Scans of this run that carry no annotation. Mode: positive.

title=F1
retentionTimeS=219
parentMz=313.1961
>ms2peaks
111.114 3, 137.092 4, 145.051 15, 146.080 4, 149.046 3, 170.006 4
173.195 3, 177.059 39, 178.115 4, 186.991 3, 188.085 27, 195.033 8
201.013 5, 211.055 4, 214.156 4, 221.003 4, 224.056 5, 225.970 3
228.200 8, 236.057 5, 253.114 5, 257.123 3, 257.311 3, 264.069 8
266.110 5, 267.151 15, 269.155 6, 276.267 3, 277.188 9, 280.034 3
283.861 3, 285.907 9, 290.945 3, 294.058 19, 295.117 100, 296.118 28

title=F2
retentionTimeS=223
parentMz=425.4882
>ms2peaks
138.083 7, 170.023 16, 235.987 12, 238.075 6, 244.892 3, 256.119 7
264.984 5, 270.844 4, 282.041 5, 283.003 4, 285.025 4, 292.034 7
310.113 11, 322.118 4, 334.027 13, 335.950 5, 337.928 4, 338.219 15
360.051 7, 362.886 4, 364.024 4, 378.015 5, 378.903 26, 381.160 3
381.993 4, 389.099 13, 397.967 6, 400.220 4, 400.804 5, 401.303 4
402.880 6, 403.991 4, 404.417 5, 407.143 100, 408.130 27, 409.178 13

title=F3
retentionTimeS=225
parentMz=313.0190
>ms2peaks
145.175 19, 146.114 10, 151.121 10, 154.178 10, 158.990 8, 177.019 27
185.135 11, 187.975 22, 197.062 11, 199.205 12, 201.111 10, 213.057 15
221.887 9, 225.148 10, 228.145 15, 229.124 9, 240.120 11, 243.110 17
251.285 8, 254.076 9, 266.008 13, 267.160 61, 268.050 14, 268.866 9
277.162 19, 278.063 18, 279.990 8, 282.042 18, 284.030 16, 291.970 9
293.065 25, 293.912 21, 294.201 8, 295.143 100, 296.144 73, 299.334 11

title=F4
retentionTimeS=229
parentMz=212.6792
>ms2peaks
100.016 2, 138.178 59, 152.041 2, 154.052 18, 165.174 28, 166.177 20
167.053 23, 183.136 50, 184.995 100, 193.147 34, 194.070 79, 196.022 55

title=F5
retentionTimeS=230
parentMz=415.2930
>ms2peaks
120.125 23, 133.079 62, 177.119 77, 183.095 15, 221.064 21, 239.064 22
241.062 20, 278.993 23, 300.936 21, 308.930 36, 310.177 16, 311.834 19
327.920 15, 337.925 24, 341.014 17, 351.153 16, 353.933 18, 356.009 29
366.035 17, 367.994 51, 369.077 17, 370.053 24, 371.136 33, 377.276 20
384.165 28, 386.099 40, 386.999 15, 388.021 27, 391.740 17, 392.241 18
396.047 33, 397.084 100, 397.239 27, 398.202 38, 399.091 25, 399.835 18

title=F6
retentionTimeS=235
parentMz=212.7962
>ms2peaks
100.116 53, 114.091 54, 124.147 60, 127.146 64, 140.053 57, 149.146 37
165.991 67, 168.053 44, 169.093 51, 170.082 21, 180.147 100, 189.772 32
194.052 27, 194.767 16, 196.014 53

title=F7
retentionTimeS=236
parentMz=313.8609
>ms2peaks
151.064 16, 170.053 10, 176.069 11, 190.144 10, 192.089 12, 193.957 14
196.155 13, 200.990 9, 208.054 37, 213.038 23, 217.034 17, 218.000 12
221.215 9, 224.990 11, 226.045 14, 227.163 21, 236.191 17, 237.032 28
238.073 43, 239.168 14, 253.150 21, 254.045 12, 257.272 8, 265.052 50
267.147 40, 276.067 21, 277.142 14, 280.954 14, 282.092 8, 284.126 25
286.006 9, 291.866 8, 294.106 72, 295.136 78, 296.111 100, 297.088 17

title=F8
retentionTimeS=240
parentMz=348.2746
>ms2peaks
126.114 9, 134.063 10, 152.038 30, 154.033 11, 164.041 6, 167.085 6
182.084 7, 191.129 36, 192.085 14, 193.997 27, 209.061 8, 210.047 7
212.070 29, 220.078 9, 230.050 9, 233.101 6, 234.062 19, 237.167 14
238.162 7, 251.785 6, 252.073 19, 265.100 10, 266.069 64, 267.100 7
283.115 8, 283.955 6, 294.120 9, 301.070 56, 302.086 6, 311.843 14
312.082 47, 313.045 5, 329.117 17, 330.093 100, 330.860 10, 331.100 21

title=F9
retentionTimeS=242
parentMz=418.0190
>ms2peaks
130.135 6, 141.070 12, 147.037 15, 157.994 8, 174.983 22, 192.028 15
205.045 4, 241.866 3, 249.077 4, 261.032 10, 279.938 4, 296.232 4
297.966 5, 302.089 4, 311.087 3, 312.134 11, 354.058 6, 358.014 5
363.911 5, 371.161 30, 372.031 8, 373.064 19, 374.967 8, 381.010 6
382.085 6, 386.054 5, 387.985 3, 389.040 4, 391.132 4, 398.122 8
399.191 42, 400.055 33, 400.295 11, 401.089 100, 402.029 11, 415.977 4

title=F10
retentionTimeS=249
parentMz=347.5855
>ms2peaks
126.042 5, 134.086 5, 150.072 11, 152.081 12, 163.178 10, 167.209 4
173.085 4, 181.149 5, 182.031 3, 191.058 14, 194.029 23, 210.027 18
212.058 26, 224.158 5, 227.993 100, 229.014 6, 230.043 16, 232.048 5
234.142 4, 242.004 3, 250.025 8, 266.071 20, 292.062 5, 294.100 5
302.125 3, 310.059 66, 311.102 15, 311.976 9, 312.158 4, 326.706 5
326.998 14, 327.403 24, 327.826 60, 328.058 38, 329.013 15, 330.097 66

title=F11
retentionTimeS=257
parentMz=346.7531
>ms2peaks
139.972 8, 152.091 8, 170.990 8, 174.084 9, 185.102 9, 194.038 22
208.169 10, 210.044 34, 211.956 20, 223.014 7, 228.015 66, 229.962 9
240.976 12, 241.945 11, 248.803 8, 251.857 8, 260.111 16, 264.092 9
266.181 8, 267.937 8, 271.053 9, 291.961 8, 294.163 13, 296.141 8
299.244 9, 310.036 61, 315.070 10, 326.872 25, 327.296 12, 327.992 100
329.058 14, 329.280 8, 330.047 21, 330.221 16, 336.064 13, 345.181 8

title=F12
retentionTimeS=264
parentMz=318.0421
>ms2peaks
140.059 4, 152.985 3, 156.049 4, 167.981 5, 171.109 3, 182.003 2
184.080 3, 200.047 36, 201.023 5, 201.982 6, 225.215 3, 236.169 2
238.088 7, 253.074 24, 271.046 100, 272.054 10, 282.112 18, 283.064 5
298.124 2, 298.925 2, 299.187 2, 300.002 18, 301.041 4

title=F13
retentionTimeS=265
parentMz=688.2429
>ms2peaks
230.930 14, 251.887 21, 336.095 23, 340.117 36, 341.095 25, 348.980 19
353.143 13, 370.124 33, 375.173 14, 393.020 50, 419.085 14, 437.428 15
458.688 19, 514.131 17, 523.813 32, 561.180 15, 570.048 24, 570.937 14
586.981 25, 591.508 16, 612.210 15, 616.745 15, 617.077 13, 640.930 14
643.039 100, 644.113 36, 645.160 31, 646.080 21, 651.970 15, 656.904 18
665.966 14, 669.097 22, 670.043 25, 671.084 47, 678.727 20, 678.975 25

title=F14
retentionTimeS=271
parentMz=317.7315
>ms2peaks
138.116 3, 164.084 9, 165.059 9, 182.085 100, 183.063 13, 236.148 29
237.105 5, 271.076 3, 279.166 2, 280.072 18, 281.090 3, 298.124 3

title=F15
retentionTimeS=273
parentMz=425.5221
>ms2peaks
124.122 2, 138.028 7, 170.093 10, 238.060 8, 256.142 10, 291.130 4
296.016 4, 309.098 3, 363.134 6, 389.149 11, 391.099 2, 406.187 4
407.170 100, 408.175 29, 409.122 8

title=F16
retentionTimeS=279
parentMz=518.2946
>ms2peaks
324.113 2, 342.124 10, 368.117 4, 386.124 100, 387.098 24, 388.027 3
442.133 3, 473.136 8, 474.121 6, 499.071 4

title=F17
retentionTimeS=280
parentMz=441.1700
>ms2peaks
142.135 3, 150.134 7, 160.041 5, 171.025 5, 186.005 3, 250.078 8
254.106 4, 264.080 9, 268.091 5, 279.158 4, 288.059 31, 288.990 5
295.014 3, 296.075 13, 305.128 13, 306.045 4, 307.115 8, 311.014 8
312.026 4, 377.184 8, 387.161 4, 390.072 3, 392.023 6, 394.125 7
395.949 3, 397.153 4, 403.130 3, 404.176 3, 405.178 54, 406.114 7
411.193 3, 421.108 11, 422.221 19, 423.176 59, 424.177 100, 425.123 24

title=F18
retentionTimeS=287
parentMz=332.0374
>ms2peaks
120.091 3, 148.087 3, 149.101 3, 164.050 4, 180.058 100, 181.071 11
196.063 10, 198.059 6, 214.066 28, 215.055 3, 250.116 4, 266.103 5
286.141 3, 296.104 80, 297.105 13, 313.046 3, 313.369 6, 313.738 8
314.108 26, 314.881 3, 315.121 3

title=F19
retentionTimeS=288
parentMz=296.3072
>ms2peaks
111.097 4, 151.111 3, 163.097 3, 166.056 5, 170.053 14, 177.184 5
179.061 3, 180.076 8, 184.049 100, 185.093 10, 191.108 4, 193.038 3
196.026 8, 198.032 12, 199.052 3, 202.019 6, 205.073 4, 208.062 4
212.059 12, 218.154 3, 220.144 4, 222.055 7, 226.076 3, 236.049 5
240.065 3, 247.059 7, 249.110 5, 250.035 3, 252.084 4, 254.078 16
264.106 4, 265.082 11, 266.085 4, 268.141 6, 278.107 19, 279.089 4

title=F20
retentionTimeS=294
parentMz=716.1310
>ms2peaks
352.095 2, 354.149 9, 384.151 32, 385.145 6, 392.950 2, 420.065 3
420.977 5, 424.923 7, 425.926 3, 437.916 2, 441.938 4, 442.904 8
459.971 6, 460.985 2, 486.964 2, 518.110 2, 520.072 2, 548.086 6
549.063 3, 552.966 2, 569.886 3, 570.968 3, 580.069 9, 597.977 4
638.103 2, 654.177 2, 678.158 3, 680.119 45, 681.164 17, 696.217 8
697.125 3, 698.138 100, 699.087 29

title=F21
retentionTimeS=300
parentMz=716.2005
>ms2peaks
354.115 10, 355.137 5, 367.010 3, 379.893 3, 382.031 3, 383.120 3
384.133 32, 385.139 4, 410.922 4, 419.895 5, 420.982 6, 425.052 3
442.764 2, 443.010 4, 459.866 6, 460.893 2, 487.038 3, 547.992 7
548.975 3, 554.992 3, 570.005 5, 570.931 4, 580.033 8, 581.057 2
597.988 5, 598.975 4, 654.016 3, 678.087 3, 680.160 58, 681.088 20
681.238 2, 685.102 5, 696.097 11, 697.157 5, 698.123 100, 699.091 38

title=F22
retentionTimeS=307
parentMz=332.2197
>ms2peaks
180.062 12, 196.043 4, 214.007 5, 250.128 3, 266.165 3, 283.106 3
284.129 2, 285.112 7, 286.110 3, 294.087 3, 295.086 2, 296.105 100
297.116 12, 312.093 6, 313.175 6, 313.685 3, 314.092 12

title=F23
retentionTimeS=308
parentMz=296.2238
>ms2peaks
141.076 4, 151.135 5, 152.109 4, 154.072 19, 161.142 4, 163.034 4
166.070 5, 167.937 4, 170.005 4, 177.124 5, 177.954 5, 184.041 100
185.034 9, 191.230 4, 196.045 11, 197.087 4, 198.057 4, 206.995 4
207.197 7, 208.055 7, 212.047 12, 215.053 6, 222.082 4, 233.138 6
234.928 5, 237.116 4, 239.103 7, 246.987 4, 252.081 4, 254.134 15
263.265 4, 265.091 11, 266.118 6, 267.161 5, 268.178 6, 278.151 18

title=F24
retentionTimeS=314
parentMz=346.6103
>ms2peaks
110.102 2, 136.047 4, 141.073 2, 150.090 4, 152.065 14, 164.030 3
168.084 8, 170.009 15, 181.031 2, 182.022 14, 184.089 3, 188.036 2
194.051 4, 195.163 2, 211.149 3, 212.056 4, 213.022 4, 230.050 20
233.142 8, 237.140 2, 250.135 73, 251.148 15, 268.100 100, 269.141 13
286.118 19, 294.067 3, 296.081 3, 327.105 9, 328.116 46, 329.140 9

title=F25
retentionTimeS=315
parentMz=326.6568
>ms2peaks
125.004 19, 129.080 17, 138.042 42, 150.184 10, 151.036 19, 157.054 13
165.941 29, 170.019 45, 176.037 100, 178.052 10, 179.042 11, 182.045 15
192.074 16, 193.990 15, 195.065 13, 198.031 35, 208.042 47, 208.918 10
210.004 16, 212.225 14, 220.075 17, 224.983 12, 226.009 57, 227.138 12
248.111 35, 249.772 13, 258.106 19, 264.170 20, 276.116 94, 280.092 22
294.119 52, 295.040 21, 296.044 28, 297.070 21, 298.111 82, 308.062 25

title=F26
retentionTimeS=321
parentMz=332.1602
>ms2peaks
167.060 3, 182.095 11, 214.053 95, 215.042 10, 267.081 3, 282.156 4
285.096 18, 286.124 3, 296.162 7, 300.106 56, 301.087 9, 314.041 100
315.072 11

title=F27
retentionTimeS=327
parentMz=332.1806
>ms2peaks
167.108 4, 182.073 10, 214.057 96, 215.087 10, 267.158 6, 282.067 3
285.114 22, 286.116 3, 294.113 5, 296.093 7, 300.086 49, 301.116 9
312.079 5, 313.179 10, 314.067 100, 315.030 16

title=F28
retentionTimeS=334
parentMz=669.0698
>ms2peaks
336.084 5, 338.133 37, 339.106 2, 354.115 100, 355.124 12

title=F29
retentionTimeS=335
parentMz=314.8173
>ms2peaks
123.053 3, 153.866 3, 164.116 3, 167.012 14, 168.079 6, 169.029 16
185.032 8, 207.040 3, 209.043 3, 214.017 56, 215.108 10, 215.771 6
216.011 28, 217.040 8, 221.991 3, 225.047 6, 225.991 3, 238.773 3
239.087 17, 256.022 3, 257.928 3, 266.746 5, 267.096 88, 268.075 25
269.102 5, 271.971 4, 286.143 100, 287.093 17, 287.202 4, 296.111 100
297.127 19

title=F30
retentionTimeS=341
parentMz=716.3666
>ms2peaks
255.200 8, 263.069 8, 324.048 9, 332.966 12, 336.991 12, 339.906 22
354.096 93, 354.789 9, 355.159 14, 355.958 12, 383.128 29, 385.020 12
396.902 20, 397.910 15, 399.957 19, 400.931 9, 408.906 15, 410.967 9
422.216 8, 423.053 11, 425.943 10, 427.738 9, 427.905 8, 429.900 14
434.894 12, 436.040 12, 441.007 10, 459.979 18, 480.017 18, 482.015 100
482.964 20, 484.005 12, 491.028 14, 491.991 14, 555.937 10, 557.013 21

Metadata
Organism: Fungi
Mass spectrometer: amaZon X
Preparation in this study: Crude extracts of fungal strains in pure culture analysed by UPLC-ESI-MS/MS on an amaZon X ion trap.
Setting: root endosphere isolate
Material: crude extract of pure fungal culture
Method: UPLC-ESI-MS/MS, amaZon X
Dataset: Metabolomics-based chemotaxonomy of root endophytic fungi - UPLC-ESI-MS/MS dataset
